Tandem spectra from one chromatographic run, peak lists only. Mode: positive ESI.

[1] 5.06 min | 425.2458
425.246 (I=260); 423.242 (I=74); 409.247 (I=40); 369.236 (I=61); 359.208 (I=40); 349.167 (I=35); 265.077 (I=40); 239.134 (I=34); 218.153 (I=34); 216.199 (I=36); 193.124 (I=40); 177.115 (I=52); 175.141 (I=50); 172.155 (I=44); 171.139 (I=999); 171.094 (I=34); 135.083 (I=35); 133.085 (I=96)

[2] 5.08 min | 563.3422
563.339 (I=999); 561.341 (I=44); 561.314 (I=55); 561.272 (I=76); 547.232 (I=49); 543.297 (I=43); 474.296 (I=45); 389.221 (I=45); 337.009 (I=49); 321.118 (I=46); 263.128 (I=46); 261.132 (I=53); 245.066 (I=45); 226.218 (I=46); 209.155 (I=51); 185.981 (I=47); 168.062 (I=41); 137.106 (I=42)

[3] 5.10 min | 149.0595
149.059 (I=999); 105.033 (I=221)

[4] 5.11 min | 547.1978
545.351 (I=80); 545.286 (I=87); 511.336 (I=35); 475.228 (I=35); 339.078 (I=44); 338.095 (I=202); 337.103 (I=999); 337.026 (I=33); 319.223 (I=36); 261.097 (I=36); 250.980 (I=39); 233.083 (I=139); 233.060 (I=96); 227.127 (I=47); 221.009 (I=33); 186.116 (I=34); 133.083 (I=39); 115.959 (I=33)

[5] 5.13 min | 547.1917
545.327 (I=328); 544.310 (I=40); 385.212 (I=35); 365.137 (I=32); 348.207 (I=34); 338.106 (I=140); 338.026 (I=33); 337.102 (I=999); 337.018 (I=34); 335.194 (I=43); 234.072 (I=36); 233.114 (I=33); 233.082 (I=157); 203.002 (I=31); 199.166 (I=33); 191.093 (I=38); 169.121 (I=32); 163.075 (I=36)

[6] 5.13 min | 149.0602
149.057 (I=712); 128.322 (I=64); 105.031 (I=999)

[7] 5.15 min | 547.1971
545.341 (I=137); 545.306 (I=107); 365.133 (I=61); 339.100 (I=64); 338.107 (I=84); 337.984 (I=31); 337.238 (I=39); 337.188 (I=52); 337.104 (I=999); 337.029 (I=38); 317.061 (I=31); 291.154 (I=33); 276.153 (I=31); 254.238 (I=34); 233.081 (I=247); 221.158 (I=32); 207.066 (I=34); 134.070 (I=35)

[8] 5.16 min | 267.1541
267.152 (I=999); 265.133 (I=75); 265.083 (I=93); 262.117 (I=78); 251.188 (I=30); 249.143 (I=63); 164.076 (I=60); 98.983 (I=208)

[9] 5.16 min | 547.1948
545.326 (I=141); 545.271 (I=33); 545.214 (I=32); 530.385 (I=27); 469.276 (I=26); 339.105 (I=59); 338.107 (I=187); 337.101 (I=999); 336.999 (I=47); 334.170 (I=26); 281.133 (I=29); 261.110 (I=64); 234.085 (I=55); 233.080 (I=131); 231.126 (I=26); 227.198 (I=33); 227.127 (I=49); 173.081 (I=32)

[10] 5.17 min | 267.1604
265.137 (I=198); 265.090 (I=222); 251.187 (I=116); 249.147 (I=285); 183.123 (I=256); 168.130 (I=391); 135.085 (I=314); 125.092 (I=246); 111.077 (I=367); 105.055 (I=232); 98.983 (I=999); 95.082 (I=357)

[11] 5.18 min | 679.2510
677.412 (I=157); 677.335 (I=30); 677.203 (I=29); 568.307 (I=30); 477.237 (I=30); 438.196 (I=54); 437.187 (I=93); 367.209 (I=40); 366.137 (I=311); 366.095 (I=55); 365.136 (I=999); 365.067 (I=50); 365.009 (I=38); 338.114 (I=115); 337.098 (I=475); 243.093 (I=40); 237.086 (I=29); 100.052 (I=30)

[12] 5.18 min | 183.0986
177.976 (I=705); 165.093 (I=999); 164.143 (I=720); 159.958 (I=646); 141.954 (I=279); 97.972 (I=514)

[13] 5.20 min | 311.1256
311.130 (I=999); 309.206 (I=86); 309.164 (I=73); 295.185 (I=69); 292.224 (I=105); 280.836 (I=81); 278.081 (I=104); 268.197 (I=111); 245.069 (I=78); 219.150 (I=93); 195.139 (I=111); 177.164 (I=88); 160.949 (I=140); 147.086 (I=126); 142.934 (I=102); 127.112 (I=74); 107.086 (I=69); 96.091 (I=92)

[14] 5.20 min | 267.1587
267.155 (I=999); 265.241 (I=63); 265.159 (I=72); 251.117 (I=98); 245.046 (I=91); 243.069 (I=73); 231.127 (I=111); 213.195 (I=70); 163.073 (I=111); 152.050 (I=97); 125.101 (I=134); 123.080 (I=73); 123.042 (I=97); 98.984 (I=226)

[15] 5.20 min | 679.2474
677.415 (I=105); 677.342 (I=44); 525.222 (I=33); 437.167 (I=54); 397.251 (I=55); 381.138 (I=38); 366.140 (I=177); 365.191 (I=61); 365.135 (I=999); 365.031 (I=33); 363.183 (I=32); 338.098 (I=65); 337.239 (I=34); 337.102 (I=515); 323.113 (I=36); 267.087 (I=41); 133.101 (I=33); 133.084 (I=32)

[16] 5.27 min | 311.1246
311.124 (I=999); 309.219 (I=130); 309.187 (I=200); 277.209 (I=132); 229.986 (I=123); 223.140 (I=173); 209.110 (I=162); 197.062 (I=148); 180.989 (I=121); 167.061 (I=130); 165.119 (I=175); 165.068 (I=132); 137.136 (I=121); 125.091 (I=150); 119.089 (I=143); 119.053 (I=139); 111.082 (I=146); 100.080 (I=155)

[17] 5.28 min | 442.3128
442.315 (I=999); 422.231 (I=19); 403.089 (I=20); 397.090 (I=20); 336.272 (I=24); 331.208 (I=22); 311.066 (I=18); 250.134 (I=17); 233.081 (I=117); 205.162 (I=17); 203.122 (I=21); 177.091 (I=15); 173.070 (I=25); 163.080 (I=16); 127.038 (I=18); 111.051 (I=21); 97.066 (I=25); 86.058 (I=18)

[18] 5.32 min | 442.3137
440.303 (I=252); 391.284 (I=269); 379.156 (I=269); 283.161 (I=300); 251.166 (I=239); 235.094 (I=300); 233.079 (I=999); 233.041 (I=473); 227.125 (I=313); 223.075 (I=235); 214.065 (I=230); 210.028 (I=291); 206.041 (I=291); 179.075 (I=230); 173.063 (I=247); 171.139 (I=282); 169.126 (I=335); 98.039 (I=269)

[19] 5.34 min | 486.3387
486.334 (I=999); 437.098 (I=112); 425.088 (I=119); 420.240 (I=124); 409.056 (I=117); 337.216 (I=177); 319.179 (I=117); 298.157 (I=145); 293.067 (I=163); 285.192 (I=163); 277.180 (I=124); 270.109 (I=114); 268.194 (I=119); 261.062 (I=135); 233.071 (I=163); 155.147 (I=161); 105.071 (I=126); 98.987 (I=131)

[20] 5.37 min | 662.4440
662.446 (I=999); 659.389 (I=45); 647.294 (I=36); 643.387 (I=34); 562.347 (I=35); 485.250 (I=41); 474.246 (I=43); 457.204 (I=53); 438.730 (I=55); 423.220 (I=43); 358.292 (I=34); 337.103 (I=93); 333.293 (I=44); 329.089 (I=47); 205.115 (I=36); 173.079 (I=34); 123.075 (I=38); 93.069 (I=39)

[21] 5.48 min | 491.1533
489.276 (I=66); 488.349 (I=64); 476.110 (I=112); 475.100 (I=341); 389.091 (I=89); 371.080 (I=132); 335.105 (I=109); 334.094 (I=999); 286.068 (I=42); 285.069 (I=71); 267.050 (I=74); 215.020 (I=56); 197.012 (I=48); 179.001 (I=70); 160.991 (I=125); 149.060 (I=264); 106.042 (I=63); 105.035 (I=275)

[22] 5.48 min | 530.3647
528.339 (I=569); 528.310 (I=544); 479.361 (I=531); 425.234 (I=594); 381.237 (I=670); 337.133 (I=556); 337.095 (I=999); 337.048 (I=645); 320.923 (I=619); 314.283 (I=796); 305.169 (I=670); 281.049 (I=531); 260.154 (I=796); 243.051 (I=859); 229.020 (I=582); 226.101 (I=683); 194.140 (I=834); 171.137 (I=859)

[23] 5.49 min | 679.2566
677.427 (I=22); 463.255 (I=16); 367.215 (I=19); 367.154 (I=16); 366.219 (I=15); 366.137 (I=185); 365.249 (I=32); 365.222 (I=26); 365.135 (I=999); 363.118 (I=61); 339.132 (I=17); 339.093 (I=22); 338.109 (I=117); 337.101 (I=500); 248.123 (I=15); 243.094 (I=16); 115.043 (I=17); 98.982 (I=19)

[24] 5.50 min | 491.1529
489.287 (I=372); 488.346 (I=193); 475.115 (I=538); 475.051 (I=350); 371.082 (I=461); 335.097 (I=215); 334.097 (I=931); 334.042 (I=190); 319.056 (I=233); 285.068 (I=247); 267.054 (I=307); 215.030 (I=201); 197.013 (I=290); 179.006 (I=244); 160.987 (I=426); 149.059 (I=999); 105.034 (I=494); 100.994 (I=187)

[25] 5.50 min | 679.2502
676.342 (I=14); 367.144 (I=22); 366.141 (I=234); 365.244 (I=20); 365.201 (I=14); 365.136 (I=999); 363.240 (I=16); 363.181 (I=25); 363.110 (I=32); 338.111 (I=115); 337.103 (I=528); 337.008 (I=18); 291.200 (I=15); 243.092 (I=15); 207.142 (I=14); 206.049 (I=16); 193.084 (I=15); 163.074 (I=14)

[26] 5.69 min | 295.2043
293.142 (I=80); 286.076 (I=50); 278.256 (I=50); 277.205 (I=74); 277.179 (I=66); 232.128 (I=91); 223.173 (I=69); 219.185 (I=113); 211.110 (I=254); 209.102 (I=80); 189.090 (I=38); 185.109 (I=75); 183.078 (I=119); 165.122 (I=58); 145.874 (I=64); 98.983 (I=999); 98.960 (I=137); 98.940 (I=85)

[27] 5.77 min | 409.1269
409.131 (I=999); 407.243 (I=184); 407.154 (I=632); 383.296 (I=109); 375.254 (I=118); 364.275 (I=166); 353.174 (I=175); 293.057 (I=126); 286.172 (I=144); 277.225 (I=132); 266.973 (I=109); 249.187 (I=144); 247.043 (I=161); 237.189 (I=126); 231.215 (I=141); 201.043 (I=149); 171.128 (I=215); 99.049 (I=152)

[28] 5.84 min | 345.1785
332.155 (I=105); 327.280 (I=46); 307.264 (I=70); 307.076 (I=46); 303.164 (I=70); 289.103 (I=193); 273.249 (I=81); 243.086 (I=67); 241.209 (I=63); 240.987 (I=135); 240.234 (I=90); 215.015 (I=81); 213.156 (I=77); 207.214 (I=75); 164.078 (I=495); 163.074 (I=999); 105.032 (I=262); 105.011 (I=74)

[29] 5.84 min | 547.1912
545.330 (I=50); 529.389 (I=44); 488.322 (I=33); 398.702 (I=31); 338.206 (I=34); 338.108 (I=254); 337.102 (I=999); 262.119 (I=41); 261.109 (I=287); 234.098 (I=32); 234.076 (I=32); 233.079 (I=193); 228.207 (I=36); 227.197 (I=125); 226.213 (I=32); 208.937 (I=29); 133.974 (I=29); 114.892 (I=28)

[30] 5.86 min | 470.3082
455.240 (I=313); 435.329 (I=389); 408.831 (I=358); 355.062 (I=419); 337.096 (I=526); 306.192 (I=419); 293.080 (I=381); 262.099 (I=435); 261.122 (I=999); 261.057 (I=358); 227.211 (I=877); 225.068 (I=526); 201.015 (I=686); 183.107 (I=397); 159.046 (I=404); 156.045 (I=336); 134.046 (I=336); 129.057 (I=389)

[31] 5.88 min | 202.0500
185.060 (I=999); 184.122 (I=762); 178.987 (I=552); 172.131 (I=841); 162.003 (I=526)

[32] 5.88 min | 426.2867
424.278 (I=400); 406.300 (I=533); 391.242 (I=453); 389.283 (I=760); 380.208 (I=999); 369.106 (I=866); 363.190 (I=440); 322.273 (I=400); 259.122 (I=693); 247.066 (I=466); 241.108 (I=813); 240.175 (I=666); 235.064 (I=626); 221.198 (I=573); 201.145 (I=653); 187.099 (I=932); 183.140 (I=560); 159.108 (I=613)

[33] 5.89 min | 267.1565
267.156 (I=999); 265.115 (I=63); 251.186 (I=93); 250.205 (I=51); 248.243 (I=28); 207.104 (I=81); 165.063 (I=51); 149.061 (I=59); 117.961 (I=62); 105.018 (I=51); 95.087 (I=104)

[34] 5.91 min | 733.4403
733.434 (I=999); 731.463 (I=92); 731.418 (I=85); 731.240 (I=83); 713.445 (I=77); 435.089 (I=76); 393.267 (I=187); 392.290 (I=94); 391.255 (I=118); 387.194 (I=104); 365.143 (I=175); 355.230 (I=70); 277.113 (I=69); 251.084 (I=72); 243.143 (I=69); 213.187 (I=147); 149.087 (I=70); 117.010 (I=79)

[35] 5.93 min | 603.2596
603.251 (I=38); 601.351 (I=310); 592.766 (I=31); 366.135 (I=199); 365.135 (I=999); 365.067 (I=71); 362.210 (I=36); 357.212 (I=37); 337.117 (I=31); 305.157 (I=43); 263.123 (I=76); 262.144 (I=33); 262.115 (I=121); 261.109 (I=818); 261.036 (I=37); 234.848 (I=35); 217.100 (I=69); 117.092 (I=32)

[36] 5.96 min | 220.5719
219.015 (I=173); 218.945 (I=71); 215.029 (I=173); 215.000 (I=215); 212.989 (I=145); 210.037 (I=215); 202.152 (I=80); 201.983 (I=206); 201.023 (I=71); 200.974 (I=135); 178.987 (I=154); 160.984 (I=209); 159.078 (I=84); 105.034 (I=999); 104.987 (I=93); 104.933 (I=96)

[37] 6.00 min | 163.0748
163.076 (I=999); 105.034 (I=346)

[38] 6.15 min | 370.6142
368.132 (I=26); 335.299 (I=34); 311.047 (I=36); 311.025 (I=25); 309.097 (I=33); 300.008 (I=20); 298.991 (I=29); 254.000 (I=20); 253.012 (I=27); 234.118 (I=23); 165.081 (I=24); 164.076 (I=76); 164.057 (I=70); 163.076 (I=999); 109.049 (I=28); 106.038 (I=127); 105.033 (I=614); 97.091 (I=24)

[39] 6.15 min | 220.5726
215.025 (I=107); 197.004 (I=121); 164.067 (I=148); 163.076 (I=999); 163.056 (I=303); 105.033 (I=669); 99.085 (I=165); 81.063 (I=158)

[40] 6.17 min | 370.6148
368.143 (I=64); 354.329 (I=50); 353.294 (I=26); 317.278 (I=24); 309.066 (I=44); 293.987 (I=24); 259.211 (I=25); 253.007 (I=43); 235.994 (I=29); 234.980 (I=23); 212.983 (I=24); 197.154 (I=22); 169.116 (I=23); 164.070 (I=87); 163.076 (I=999); 147.068 (I=23); 133.084 (I=32); 105.034 (I=384)

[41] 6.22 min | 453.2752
453.277 (I=99); 450.268 (I=35); 285.173 (I=22); 265.163 (I=23); 228.200 (I=123); 227.200 (I=999); 209.111 (I=24); 199.115 (I=24); 183.175 (I=24); 177.113 (I=100); 134.093 (I=30); 133.086 (I=221); 121.065 (I=47); 117.089 (I=35); 102.070 (I=28); 95.091 (I=21); 89.058 (I=78); 85.108 (I=22)

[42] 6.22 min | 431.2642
431.263 (I=66); 327.192 (I=21); 309.184 (I=42); 283.191 (I=24); 265.168 (I=46); 265.145 (I=19); 229.205 (I=38); 228.204 (I=167); 227.199 (I=999); 221.143 (I=26); 183.178 (I=36); 178.118 (I=38); 177.112 (I=200); 133.086 (I=236); 131.073 (I=26); 117.094 (I=35); 95.086 (I=19); 89.060 (I=87)

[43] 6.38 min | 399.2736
399.270 (I=999); 397.337 (I=11); 397.253 (I=12); 381.249 (I=18); 356.196 (I=15); 327.145 (I=11); 311.214 (I=10); 299.162 (I=14); 271.157 (I=15); 271.084 (I=10); 235.062 (I=10); 230.069 (I=9); 227.208 (I=21); 225.071 (I=10); 214.995 (I=8); 163.077 (I=43); 121.054 (I=14); 96.046 (I=9)

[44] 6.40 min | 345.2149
345.215 (I=999); 311.163 (I=22); 298.244 (I=18); 233.084 (I=41); 201.216 (I=23); 176.115 (I=18); 165.083 (I=23); 164.080 (I=243); 164.052 (I=93); 163.074 (I=972); 162.987 (I=20); 162.848 (I=25); 145.077 (I=21); 118.991 (I=25); 116.081 (I=19); 106.038 (I=38); 105.034 (I=148); 91.050 (I=37)

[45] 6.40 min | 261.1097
261.106 (I=999); 249.036 (I=38); 207.048 (I=41); 199.065 (I=41); 162.132 (I=44)

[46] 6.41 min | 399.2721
399.271 (I=999); 397.293 (I=30); 397.246 (I=53); 384.944 (I=30); 360.994 (I=25); 341.162 (I=25); 325.159 (I=56); 272.157 (I=32); 271.155 (I=73); 269.094 (I=24); 263.098 (I=34); 252.744 (I=29); 241.131 (I=24); 164.075 (I=37); 163.075 (I=247); 137.901 (I=35); 123.121 (I=34); 121.036 (I=29)

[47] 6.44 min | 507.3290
507.326 (I=999); 505.328 (I=13); 505.286 (I=13); 504.187 (I=10); 421.193 (I=24); 405.284 (I=11); 381.189 (I=17); 359.279 (I=17); 247.038 (I=11); 243.121 (I=15); 241.121 (I=10); 228.201 (I=18); 227.199 (I=140); 221.078 (I=9); 199.172 (I=12); 188.104 (I=13); 177.107 (I=15); 85.102 (I=14)

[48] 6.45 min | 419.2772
419.275 (I=999); 417.279 (I=9); 417.236 (I=10); 417.214 (I=9); 401.231 (I=8); 373.207 (I=9); 336.193 (I=9); 333.170 (I=22); 326.150 (I=9); 303.113 (I=9); 293.122 (I=23); 257.148 (I=10); 227.197 (I=108); 211.119 (I=10); 180.990 (I=9); 164.067 (I=16); 163.077 (I=92); 133.085 (I=9)

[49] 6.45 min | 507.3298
507.329 (I=999); 505.308 (I=16); 491.386 (I=14); 490.376 (I=18); 470.328 (I=13); 451.232 (I=15); 425.218 (I=12); 421.221 (I=28); 367.265 (I=17); 271.087 (I=12); 243.115 (I=45); 228.204 (I=14); 227.202 (I=207); 225.121 (I=13); 165.089 (I=17); 147.117 (I=14); 136.080 (I=13); 133.074 (I=19)

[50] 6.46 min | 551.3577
551.356 (I=999); 549.359 (I=24); 549.313 (I=42); 341.697 (I=22); 341.242 (I=24); 337.106 (I=26); 307.273 (I=30); 304.135 (I=39); 238.086 (I=29); 233.082 (I=37); 228.206 (I=66); 227.198 (I=220); 227.133 (I=23); 210.115 (I=22); 177.117 (I=35); 177.103 (I=22); 149.055 (I=37); 133.088 (I=55)

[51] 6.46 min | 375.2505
375.250 (I=999); 373.113 (I=21); 357.229 (I=23); 337.104 (I=23); 330.145 (I=18); 313.110 (I=9); 297.169 (I=48); 295.004 (I=35); 277.105 (I=21); 233.058 (I=25); 228.213 (I=18); 227.207 (I=107); 226.209 (I=49); 178.081 (I=47); 177.086 (I=69); 177.044 (I=35); 163.075 (I=88); 149.064 (I=60)

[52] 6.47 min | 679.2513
677.424 (I=32); 677.361 (I=30); 676.468 (I=11); 676.423 (I=10); 367.182 (I=16); 367.141 (I=21); 366.140 (I=192); 365.135 (I=999); 365.021 (I=15); 338.109 (I=110); 337.102 (I=519); 305.239 (I=11); 243.101 (I=13); 227.195 (I=13); 165.054 (I=10); 133.084 (I=13); 121.052 (I=11)

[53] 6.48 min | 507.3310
507.329 (I=999); 505.279 (I=34); 504.329 (I=100); 490.354 (I=29); 427.307 (I=26); 408.261 (I=27); 337.105 (I=31); 248.176 (I=37); 228.207 (I=97); 227.237 (I=26); 227.200 (I=461); 209.115 (I=34); 207.083 (I=30); 183.051 (I=36); 167.110 (I=32); 133.089 (I=40); 95.083 (I=29); 89.062 (I=48)

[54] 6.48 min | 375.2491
373.369 (I=284); 373.269 (I=405); 373.239 (I=270); 371.063 (I=243); 337.102 (I=169); 332.217 (I=297); 302.133 (I=338); 249.110 (I=223); 227.206 (I=999); 227.173 (I=574); 226.231 (I=364); 177.091 (I=290); 171.095 (I=277); 165.127 (I=317); 150.061 (I=284); 136.058 (I=344); 93.077 (I=594); 87.047 (I=310)

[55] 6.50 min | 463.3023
463.301 (I=999); 461.371 (I=41); 461.291 (I=113); 461.206 (I=77); 460.801 (I=35); 424.204 (I=116); 423.199 (I=368); 397.682 (I=37); 389.259 (I=33); 377.198 (I=42); 283.188 (I=56); 254.239 (I=36); 245.079 (I=36); 227.200 (I=176); 213.115 (I=47); 185.129 (I=40); 169.017 (I=45); 119.088 (I=45)

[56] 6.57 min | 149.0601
149.062 (I=999); 107.612 (I=43); 105.028 (I=248)

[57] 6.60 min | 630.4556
630.456 (I=999); 628.454 (I=73); 628.420 (I=38); 627.410 (I=42); 611.446 (I=38); 585.672 (I=45); 499.206 (I=50); 448.215 (I=48); 417.268 (I=60); 337.074 (I=41); 284.221 (I=39); 254.092 (I=42); 245.148 (I=48); 242.219 (I=57); 241.212 (I=271); 227.198 (I=38); 190.091 (I=38); 133.087 (I=42)

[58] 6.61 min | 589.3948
589.394 (I=999); 587.431 (I=411); 587.374 (I=192); 587.214 (I=103); 586.423 (I=461); 586.347 (I=83); 569.351 (I=41); 383.223 (I=43); 381.167 (I=38); 365.128 (I=43); 334.233 (I=47); 289.093 (I=36); 267.169 (I=50); 249.115 (I=45); 233.076 (I=43); 228.053 (I=36); 139.070 (I=41); 95.049 (I=50)

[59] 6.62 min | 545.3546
543.435 (I=146); 543.392 (I=281); 543.317 (I=147); 543.271 (I=88); 542.413 (I=440); 542.357 (I=180); 527.413 (I=75); 525.375 (I=81); 341.173 (I=70); 338.097 (I=125); 337.103 (I=999); 255.258 (I=70); 244.155 (I=79); 233.062 (I=253); 177.126 (I=100); 161.130 (I=72); 143.105 (I=72); 107.089 (I=71)

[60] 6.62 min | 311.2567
311.254 (I=999); 309.270 (I=75); 293.251 (I=130); 293.219 (I=171); 292.202 (I=91); 291.253 (I=119); 291.183 (I=162); 227.205 (I=75); 207.186 (I=126); 187.143 (I=121); 183.134 (I=150); 179.147 (I=153); 171.142 (I=84); 165.089 (I=107); 155.102 (I=71); 133.103 (I=112); 105.031 (I=85); 95.084 (I=75)

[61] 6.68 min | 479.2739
479.274 (I=744); 477.324 (I=90); 476.396 (I=52); 423.210 (I=150); 406.205 (I=98); 405.204 (I=394); 349.143 (I=433); 293.080 (I=130); 283.277 (I=180); 282.279 (I=164); 275.068 (I=129); 237.014 (I=240); 220.002 (I=101); 219.005 (I=999); 200.992 (I=62); 191.005 (I=156); 172.996 (I=104); 137.000 (I=123)

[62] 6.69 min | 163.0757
163.074 (I=999); 105.029 (I=205)

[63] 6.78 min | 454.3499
454.352 (I=999); 436.335 (I=30); 421.233 (I=51); 377.192 (I=30); 283.132 (I=32); 281.153 (I=40); 261.053 (I=30); 256.237 (I=124); 255.231 (I=918); 254.997 (I=30); 229.143 (I=31); 210.142 (I=40); 177.106 (I=69); 151.154 (I=33); 144.149 (I=38); 133.069 (I=29); 95.047 (I=55); 89.061 (I=42)

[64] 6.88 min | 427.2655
427.263 (I=999); 425.289 (I=26); 425.197 (I=30); 355.201 (I=127); 311.279 (I=118); 299.146 (I=35); 282.137 (I=31); 281.135 (I=140); 252.132 (I=32); 251.104 (I=27); 241.039 (I=32); 225.078 (I=134); 207.063 (I=85); 197.081 (I=34); 195.061 (I=47); 179.069 (I=67); 163.173 (I=27); 123.091 (I=28)

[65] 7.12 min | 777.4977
777.491 (I=999); 775.553 (I=37); 775.495 (I=131); 465.329 (I=56); 451.259 (I=63); 429.262 (I=39); 411.403 (I=35); 355.216 (I=65); 355.172 (I=50); 317.119 (I=38); 258.073 (I=34); 243.087 (I=46); 227.202 (I=60); 225.078 (I=112); 225.054 (I=70); 184.071 (I=51); 180.087 (I=36); 171.071 (I=35)

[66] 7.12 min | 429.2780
427.285 (I=999); 427.223 (I=256); 355.210 (I=317); 311.305 (I=278); 309.199 (I=167); 299.147 (I=458); 283.265 (I=290); 281.141 (I=371); 253.140 (I=185); 244.090 (I=180); 243.089 (I=514); 226.211 (I=226); 226.080 (I=251); 225.072 (I=955); 198.188 (I=204); 183.067 (I=162); 180.079 (I=153); 179.073 (I=172)

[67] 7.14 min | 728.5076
725.481 (I=48); 589.372 (I=46); 571.385 (I=39); 396.236 (I=36); 395.238 (I=65); 374.249 (I=58); 337.092 (I=38); 255.227 (I=65); 237.144 (I=37); 237.109 (I=41); 227.204 (I=90); 215.165 (I=47); 199.144 (I=52); 184.071 (I=375); 172.141 (I=100); 171.136 (I=999); 133.083 (I=48); 86.094 (I=36)

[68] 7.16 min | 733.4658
733.460 (I=999); 731.531 (I=124); 731.491 (I=130); 731.432 (I=156); 730.535 (I=154); 730.487 (I=90); 730.440 (I=40); 575.387 (I=34); 561.268 (I=38); 495.251 (I=33); 401.187 (I=33); 381.247 (I=35); 351.265 (I=48); 290.238 (I=36); 255.229 (I=44); 186.082 (I=35); 184.071 (I=277); 172.128 (I=40)

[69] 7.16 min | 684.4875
684.488 (I=514); 367.144 (I=25); 366.138 (I=36); 355.258 (I=29); 354.270 (I=61); 353.263 (I=460); 352.268 (I=42); 351.267 (I=143); 351.141 (I=18); 338.102 (I=57); 337.102 (I=327); 255.236 (I=23); 211.116 (I=36); 172.143 (I=85); 171.138 (I=999); 171.093 (I=28); 116.994 (I=20); 98.985 (I=225)

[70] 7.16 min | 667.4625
667.459 (I=24); 665.430 (I=49); 664.431 (I=42); 664.389 (I=30); 365.136 (I=54); 351.261 (I=38); 338.093 (I=21); 337.105 (I=105); 325.195 (I=20); 325.157 (I=15); 303.210 (I=59); 255.234 (I=23); 215.161 (I=16); 215.146 (I=22); 172.141 (I=105); 171.137 (I=999); 149.061 (I=32); 98.986 (I=44)

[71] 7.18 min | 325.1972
325.195 (I=999); 323.152 (I=78); 309.223 (I=55); 291.279 (I=130); 291.189 (I=69); 273.274 (I=68); 239.208 (I=72); 207.063 (I=58); 175.147 (I=57); 161.121 (I=63); 151.121 (I=61); 125.098 (I=58); 109.100 (I=56); 109.071 (I=75); 98.982 (I=153); 97.104 (I=105); 97.085 (I=64); 93.071 (I=105)

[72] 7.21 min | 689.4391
689.445 (I=999); 687.474 (I=78); 687.407 (I=101); 686.483 (I=73); 550.469 (I=40); 549.494 (I=72); 480.267 (I=50); 479.267 (I=52); 366.133 (I=48); 365.132 (I=37); 338.102 (I=204); 337.105 (I=781); 328.251 (I=41); 256.230 (I=40); 255.223 (I=38); 227.205 (I=64); 163.078 (I=69); 98.984 (I=51)

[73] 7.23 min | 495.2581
495.251 (I=999); 493.327 (I=79); 440.188 (I=233); 439.197 (I=402); 393.183 (I=106); 383.142 (I=119); 311.292 (I=92); 307.268 (I=92); 299.264 (I=76); 295.249 (I=72); 271.009 (I=107); 265.254 (I=79); 247.156 (I=84); 235.213 (I=73); 235.063 (I=70); 227.209 (I=91); 178.018 (I=67); 173.067 (I=73)

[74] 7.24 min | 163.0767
106.040 (I=999)

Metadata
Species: Homo sapiens
Acquired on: maXis
Material: skin swab
Clinical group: deceased
Method: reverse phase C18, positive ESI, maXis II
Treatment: decomposition of donor body outdoors
Extract: 80% methanol
Data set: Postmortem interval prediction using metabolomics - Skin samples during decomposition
